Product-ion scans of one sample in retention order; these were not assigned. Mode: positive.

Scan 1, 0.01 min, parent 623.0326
125.9923 51
269.9378 62
289.9449 66
331.9518 149
351.9626 96
353.9587 62
393.9714 240
413.9775 147
415.9735 128
455.9889 211
457.9836 74
475.9933 280
477.9908 415
478.9868 52
540.0064 999
541.0093 134
558.0186 328
623.0311 887

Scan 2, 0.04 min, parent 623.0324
287.9496 53
289.9420 79
290.9240 51
331.9530 134
351.9608 97
353.9546 51
393.9704 248
413.9736 166
415.9716 142
455.9879 204
457.9825 77
475.9925 251
477.9890 374
478.9854 66
540.0057 999
541.0067 118
558.0167 307
623.0329 907

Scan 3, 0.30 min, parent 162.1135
96.0839 42
102.0932 999
103.0393 954
103.0975 39
162.1142 859

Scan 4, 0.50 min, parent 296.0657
104.1094 164
112.0410 175
122.0735 101
128.1061 117
132.1041 148
138.0536 62
144.1113 66
161.0647 187
166.0719 742
167.0692 103
180.0676 67
212.1274 336
230.1380 999
231.1467 95
236.9882 72
258.1312 226
259.1295 134
276.1453 215

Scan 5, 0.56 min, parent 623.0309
221.0181 135
280.0935 237
311.9499 56
331.9503 93
351.9576 116
393.9673 258
413.9749 202
415.9694 132
455.9854 170
457.9849 76
475.9977 253
477.9900 399
478.9812 72
540.0049 999
541.0108 153
558.0205 351
559.0284 58
623.0299 993

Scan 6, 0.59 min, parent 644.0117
104.1041 249
116.0674 56
198.9738 94
210.0593 56
220.9647 59
221.0166 540
222.0265 68
258.0707 97
258.1050 73
280.0891 999
281.0945 196
287.0087 58
338.0170 64
350.9938 54
436.1492 57
450.0973 56
459.1197 63
523.1494 60

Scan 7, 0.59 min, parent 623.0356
125.9931 61
221.0199 154
280.0894 142
289.9432 85
331.9532 132
351.9597 111
393.9699 196
413.9722 94
415.9639 120
455.9872 174
457.9848 68
475.9954 246
477.9869 298
478.9883 65
540.0068 999
541.0116 106
558.0118 270
623.0297 802

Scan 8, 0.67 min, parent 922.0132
104.1056 118
220.9556 28
221.0182 130
280.0039 23
280.0911 335
281.1010 36
294.1046 24
296.0645 72
366.1375 24
519.1226 27
546.1297 26
922.0137 999

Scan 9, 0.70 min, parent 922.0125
104.0906 52
104.1046 46
221.0128 144
258.1104 62
280.0931 324
281.0617 34
281.1025 42
282.0896 40
296.0754 66
358.1426 30
585.0419 29
789.9853 33
922.0093 999

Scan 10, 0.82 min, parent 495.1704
104.1053 203
136.0670 23
184.0784 39
207.0723 24
220.9706 38
221.0195 999
222.0249 60
223.0182 29
238.0789 25
242.0827 25
280.0077 25
280.0919 748
281.0948 77
282.0900 41
283.0482 25
298.0531 27
333.2372 24
477.1032 28

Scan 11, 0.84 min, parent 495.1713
104.0851 30
104.1065 181
138.0554 29
160.0325 40
176.9670 29
180.0816 30
195.0761 27
221.0207 999
222.0279 95
223.0779 32
238.0715 38
277.1530 28
280.0917 528
281.0492 39
281.0955 109
282.0930 36
314.0276 29
372.1265 31

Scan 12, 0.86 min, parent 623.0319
289.9438 90
291.9421 61
331.9517 143
351.9601 111
373.9617 57
393.9678 221
395.9627 58
413.9807 144
415.9739 137
455.9866 175
457.9861 63
475.9961 222
477.9876 369
539.8981 65
540.0074 999
541.0110 133
558.0192 304
623.0337 937

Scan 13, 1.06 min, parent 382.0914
110.0570 68
115.0360 76
136.0785 62
154.0947 61
164.0710 999
165.0731 198
179.0825 57
184.0690 105
192.0343 94
192.0616 231
210.0761 650
226.1057 84
240.1010 57
246.0712 77
257.0925 62
272.0863 94
318.1010 57
344.1183 73

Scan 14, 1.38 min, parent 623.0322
287.9461 46
289.9450 73
290.9253 48
331.9525 151
349.9651 47
351.9573 78
353.9520 56
393.9707 227
413.9767 161
415.9728 156
455.9896 183
457.9843 59
475.9947 248
477.9912 365
540.0066 999
541.0102 115
558.0161 297
623.0318 830

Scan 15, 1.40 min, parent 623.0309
204.9748 57
289.9440 72
331.9534 102
333.9473 52
351.9587 67
353.9518 53
393.9709 186
395.9693 55
413.9763 162
415.9706 141
455.9879 206
457.9849 74
475.9951 227
477.9892 390
540.0057 999
541.0056 135
558.0169 319
623.0320 874

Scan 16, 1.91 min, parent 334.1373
149.0596 87
214.1044 95
227.0794 79
227.1207 310
228.1140 87
229.1380 51
245.1281 182
252.0850 59
255.1074 381
256.1088 217
257.0740 61
269.1319 63
273.1248 999
274.1172 380
303.1082 53
315.1321 248
316.1400 59
320.1003 55

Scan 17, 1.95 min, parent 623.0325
269.9343 48
289.9427 105
331.9530 119
351.9587 106
373.9643 58
393.9701 267
395.9668 59
413.9760 174
415.9690 175
455.9840 239
457.9838 61
475.9902 242
477.9889 444
478.9814 54
540.0063 999
541.0096 151
558.0165 355
623.0324 897

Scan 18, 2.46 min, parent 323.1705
95.0844 132
124.0761 67
132.0792 356
134.0578 109
136.1065 70
140.0877 61
164.1065 423
179.0779 58
182.0889 317
186.0884 210
192.1011 999
193.1028 180
206.0413 59
218.0824 65
277.1117 72
290.1124 73
303.1224 74
305.1103 67

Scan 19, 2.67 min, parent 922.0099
167.0318 16
279.1244 16
301.0747 110
301.1151 15
302.0395 15
302.0813 17
347.1235 14
347.1631 20
363.1489 19
367.1477 14
373.1505 16
397.2025 14
496.1061 14
570.2450 18
677.9752 19
789.9662 18
790.0337 14
922.0129 999

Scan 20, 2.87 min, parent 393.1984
120.0811 99
126.0910 254
136.0786 107
186.1109 402
187.1012 75
189.0992 100
208.0923 999
209.1180 90
210.1037 102
221.0940 131
227.0795 89
239.1031 162
253.0569 96
253.1179 212
285.0762 89
287.0993 120
289.1188 78
391.1209 77

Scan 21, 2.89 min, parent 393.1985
126.0933 300
127.0894 78
136.0726 91
186.0803 73
186.1125 523
187.1183 74
204.0670 81
208.0938 999
209.0994 175
211.0894 83
221.0973 150
226.0913 78
239.0999 321
255.1131 104
257.0971 76
282.1193 84
285.1241 72
289.1076 74

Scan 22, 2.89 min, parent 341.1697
124.0761 24
126.0924 61
136.0811 35
138.0549 244
139.0564 45
150.0592 29
152.0728 153
153.0728 28
180.0647 999
181.0706 99
182.0707 34
186.1090 40
198.0745 183
228.1011 31
242.1196 29
249.1505 47
261.1500 33
262.1395 37

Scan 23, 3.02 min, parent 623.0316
269.9364 55
289.9455 77
331.9538 118
351.9597 77
353.9589 52
393.9702 251
413.9760 145
415.9718 151
455.9878 195
457.9878 73
475.9956 241
477.9895 415
478.9895 55
540.0045 974
541.0065 120
558.0117 337
559.0206 52
623.0333 999

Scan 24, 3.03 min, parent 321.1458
122.0584 32
124.0753 172
136.0753 412
137.0742 43
138.0909 38
164.0701 999
165.0751 52
179.0822 22
182.0810 129

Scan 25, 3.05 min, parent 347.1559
148.0705 101
164.0724 98
165.0709 108
190.0878 97
204.0633 999
205.0680 121
206.0405 100
227.1204 87
228.1008 97
253.0957 96
271.1256 86
273.1220 205
283.0853 99
286.0962 89
287.1349 103
329.1549 124
345.1430 362
347.1554 852

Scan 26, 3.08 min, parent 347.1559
164.0697 116
201.1023 109
203.0576 107
204.0632 999
205.0657 144
207.0393 111
227.1193 109
229.0979 114
240.0622 114
241.0820 105
241.1094 127
253.0978 105
255.1183 188
273.1223 202
283.1031 158
345.0981 119
345.1409 768
347.1518 568

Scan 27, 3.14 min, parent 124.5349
114.9267 458
114.9539 999

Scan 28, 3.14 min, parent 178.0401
134.0556 120
151.0255 319
153.0060 95
162.0585 268
167.0572 359
169.0350 999
170.0321 171
171.0141 246
172.0221 132
172.9943 191
173.0137 128

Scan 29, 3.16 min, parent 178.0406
133.0103 155
149.0440 181
151.0252 139
162.0572 96
167.0555 154
169.0356 999
170.0377 139
171.0172 304
172.0172 71
173.0145 82
174.9887 80

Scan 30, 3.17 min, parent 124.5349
98.9786 421
99.9764 322
113.0214 299
114.9546 999
116.9369 206
116.9981 218
121.9727 192

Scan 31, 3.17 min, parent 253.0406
139.0874 112
167.0566 84
206.9838 113
213.0052 82
224.9950 166
225.0481 118
227.0344 999
229.0008 94
229.0295 217
231.0089 947
232.0153 89
232.9905 116
241.0252 309
243.0025 591
243.9992 142
245.0030 174
249.0181 219
253.0404 103

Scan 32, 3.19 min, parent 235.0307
169.0406 99
172.9950 60
173.0298 125
175.0312 53
179.0149 55
191.0031 62
207.0390 55
209.0133 74
211.0322 295
212.0390 56
213.0169 61
225.0470 795
226.0482 167
227.0247 999
228.0273 223
229.0182 174
230.0017 48
230.0757 47

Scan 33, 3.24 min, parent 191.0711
107.9523 67
110.0542 76
124.0768 159
133.0109 173
138.0954 96
149.0457 215
150.0492 81
151.0204 204
167.0581 629
168.0353 70
168.0591 87
169.0342 999
170.0148 68
170.0327 178
171.0079 72
171.0349 115
172.0783 74
183.0183 149

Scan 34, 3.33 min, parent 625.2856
164.0710 119
182.0813 135
241.0954 57
255.1123 834
256.1142 109
283.1082 125
301.1167 551
302.1195 117
381.1330 48
393.9643 40
455.9890 47
475.9958 44
477.9928 60
540.0027 131
541.0110 48
558.0169 69
622.0283 999
623.0297 327

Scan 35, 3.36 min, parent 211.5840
126.0929 415
136.0741 257
155.0455 148
164.0613 200
164.0850 289
173.1109 200
174.0256 181
180.0755 192
181.9890 175
182.0641 245
184.0360 173
192.0335 461
199.9965 500
200.0678 156
200.9851 162
207.0223 262
209.9870 185
210.0423 999

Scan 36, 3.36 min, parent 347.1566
136.0772 465
148.0732 184
164.0729 693
165.0766 97
182.0821 107
204.0635 594
205.0622 91
220.0259 125
230.0676 80
238.0351 172
241.0955 152
242.0894 106
256.0486 999
256.0984 113
257.0449 107
258.0603 88
329.1478 79
347.1537 570

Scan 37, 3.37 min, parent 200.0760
98.0960 172
112.0774 398
118.0637 139
124.0778 171
126.0938 310
134.0564 113
136.0773 152
154.0638 273
155.0589 119
158.0579 120
161.0701 314
162.0533 196
174.0200 206
180.0674 165
182.0607 999
183.0424 113
183.0687 269
192.0349 421

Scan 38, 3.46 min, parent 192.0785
126.0902 999
134.0636 333
135.0471 477
151.0262 196
153.0581 189
162.0196 269
162.0646 444
167.0551 182
169.0373 199
171.0641 304
174.0652 332
175.0488 206
176.0365 174
180.0333 453
183.0196 259
183.0704 525
190.0815 283
192.0771 560

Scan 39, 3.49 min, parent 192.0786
110.0996 234
120.0789 190
123.0822 231
126.0908 999
135.0439 269
138.0923 502
144.0544 198
162.0233 354
162.0662 466
166.1234 248
167.0553 314
171.0734 327
174.0683 230
180.0271 475
183.0767 404
190.0390 229
190.0842 442
192.0784 711

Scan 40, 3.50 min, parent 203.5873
106.0633 59
118.0669 73
126.0891 35
133.0485 33
133.0774 60
134.0613 107
138.0892 44
143.0610 58
148.0764 33
159.0540 46
161.0708 999
162.0703 125
163.0761 32
175.0567 30
177.0682 34
192.0310 49
198.0379 34
202.0796 41

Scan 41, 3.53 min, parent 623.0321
255.1122 123
289.9424 69
301.1168 66
331.9548 117
351.9596 87
353.9555 59
373.9665 61
393.9708 204
413.9733 132
415.9756 159
455.9845 185
457.9849 74
475.9945 224
477.9911 387
540.0065 962
541.0101 106
558.0175 320
623.0326 999

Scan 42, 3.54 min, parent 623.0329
255.1140 64
287.9498 50
289.9438 69
301.1184 52
331.9563 101
351.9585 92
393.9713 223
413.9749 131
415.9740 141
455.9871 180
457.9859 68
475.9938 206
477.9905 378
540.0065 999
541.0066 135
558.0211 320
570.2399 51
623.0324 924

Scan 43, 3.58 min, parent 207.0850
98.0932 312
107.0487 270
126.0897 613
127.0941 288
131.0918 270
135.0799 279
138.0927 270
144.0032 373
149.0604 305
162.0484 268
162.0947 314
164.0669 373
174.0229 768
179.1153 866
182.0610 312
188.0706 290
192.0361 999
203.0580 308

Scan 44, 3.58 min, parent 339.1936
136.0759 488
137.0786 53
163.0909 22
164.0714 999
165.0759 106
182.0903 426
183.0824 36

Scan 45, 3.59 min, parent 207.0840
109.0785 416
112.0687 469
116.0037 544
126.0941 757
136.0759 807
137.0625 604
138.0895 572
162.0082 498
171.0315 466
174.0213 999
179.1202 850
182.0511 437
184.0331 366
186.9865 402
192.0332 782
193.0348 388
194.0546 388
198.0448 629

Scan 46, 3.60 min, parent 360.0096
164.0673 159
204.0054 128
204.0625 999
233.0691 130
237.0924 224
255.1102 275
256.0515 259
267.1028 140
273.1239 210
283.1145 262
285.0846 182
285.1199 136
301.1231 247
302.1526 129
315.1179 133
333.1395 142
339.2172 128
341.1042 140

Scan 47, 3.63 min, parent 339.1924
136.0760 389
137.0749 35
164.0706 999
165.0750 88
182.0887 296
183.0943 34
263.1881 25

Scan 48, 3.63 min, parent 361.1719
136.0765 91
148.0747 182
164.0719 315
204.0622 999
207.0736 79
215.0824 82
227.1194 139
255.1100 291
256.0504 92
256.1146 94
271.1091 93
273.1238 191
281.0739 74
283.1127 162
301.1120 189
315.0639 109
344.9840 98
361.1724 585

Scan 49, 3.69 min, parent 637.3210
166.0847 226
194.0823 121
241.0957 256
255.1140 363
256.1169 105
257.1263 116
283.1047 679
284.1144 163
289.1584 214
290.1494 77
291.1669 68
301.1170 999
302.1245 167
303.1306 221
319.1249 79
319.1520 85
329.1460 213
459.3107 75

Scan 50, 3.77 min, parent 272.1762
148.0748 59
159.1223 37
162.0907 44
184.0875 32
186.0957 69
188.0911 33
189.0563 38
189.0986 134
190.0849 41
192.0761 32
201.1005 43
201.1288 76
214.0949 239
216.1170 66
228.1112 33
229.1155 255
230.1245 61
272.1741 999

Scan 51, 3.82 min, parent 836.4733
150.0906 53
168.1034 195
178.0847 79
196.0960 129
275.1702 88
293.1834 114
301.1201 39
303.1707 491
304.1714 71
305.1633 35
319.1659 57
321.1791 999
322.1822 156
337.2492 76
462.2693 129
463.2724 44
478.2615 87
496.2673 48

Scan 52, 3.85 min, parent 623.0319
289.9449 75
331.9546 130
351.9586 92
353.9508 54
373.9639 60
393.9706 221
413.9763 134
415.9730 173
455.9880 207
457.9854 58
475.9933 226
477.9887 383
478.9887 61
540.0054 999
541.0093 142
558.0162 302
559.0173 50
623.0306 876

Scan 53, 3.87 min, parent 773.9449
319.2401 26
337.2509 151
338.2554 42
462.2654 999
463.2690 306
464.2677 90
480.2758 430
481.2787 135
482.2768 38
498.2866 292
499.2898 89
500.2880 25
516.2970 113
517.3000 33

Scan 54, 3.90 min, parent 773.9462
319.2409 26
337.2513 147
338.2545 40
462.2659 999
463.2693 292
464.2677 86
465.2691 20
480.2763 423
481.2800 125
482.2786 37
498.2869 286
499.2907 85
500.2878 27
516.2979 109
517.2997 34

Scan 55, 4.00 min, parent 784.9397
337.2529 175
338.2570 48
413.2666 83
462.2652 999
463.2704 293
464.2635 109
480.2765 439
481.2817 148
484.2484 54
498.2888 221
499.2914 72
502.2597 80
516.3008 91
520.2717 238
521.2695 57
538.2799 941
539.2827 282
540.2853 121

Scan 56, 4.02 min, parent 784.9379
319.2381 41
337.2514 160
338.2553 63
413.2657 81
462.2659 999
463.2656 276
464.2695 76
480.2788 397
481.2798 124
498.2863 229
499.2887 72
502.2585 100
516.2979 94
520.2719 224
521.2733 55
538.2808 857
539.2834 310
540.2828 88

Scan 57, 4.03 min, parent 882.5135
164.0709 148
182.0814 999
183.0843 109
224.1292 57
305.1452 30
307.1629 89
365.2068 49
367.2204 79
368.2196 22
462.2642 78
463.2678 26
480.2757 31

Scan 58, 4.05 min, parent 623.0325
269.9381 56
289.9445 73
331.9514 134
333.9513 52
351.9590 104
373.9639 49
393.9695 274
413.9763 149
415.9716 150
455.9863 197
457.9838 84
475.9932 239
477.9879 373
540.0056 999
541.0087 116
558.0174 363
559.0205 49
623.0314 918

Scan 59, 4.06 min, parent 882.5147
136.0751 29
164.0734 151
165.0704 37
182.0811 999
183.0872 131
224.1258 142
289.1583 29
301.1187 34
303.1328 39
307.1657 88
337.2554 61
365.2065 32
367.2205 171
370.1714 107
462.2658 215
463.2693 85
464.2722 36
480.2777 65

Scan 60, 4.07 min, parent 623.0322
125.9911 43
289.9430 88
329.9556 43
331.9516 117
351.9584 82
353.9551 46
393.9719 215
413.9792 144
415.9725 127
455.9865 215
457.9852 61
475.9953 218
477.9908 386
478.9861 48
540.0050 999
541.0075 114
558.0154 319
623.0319 910

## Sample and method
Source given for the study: animalia
Acquired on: maXis
Preparation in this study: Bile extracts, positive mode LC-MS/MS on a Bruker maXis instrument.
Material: bile
Method: positive mode LC-MS/MS, maXis
Study: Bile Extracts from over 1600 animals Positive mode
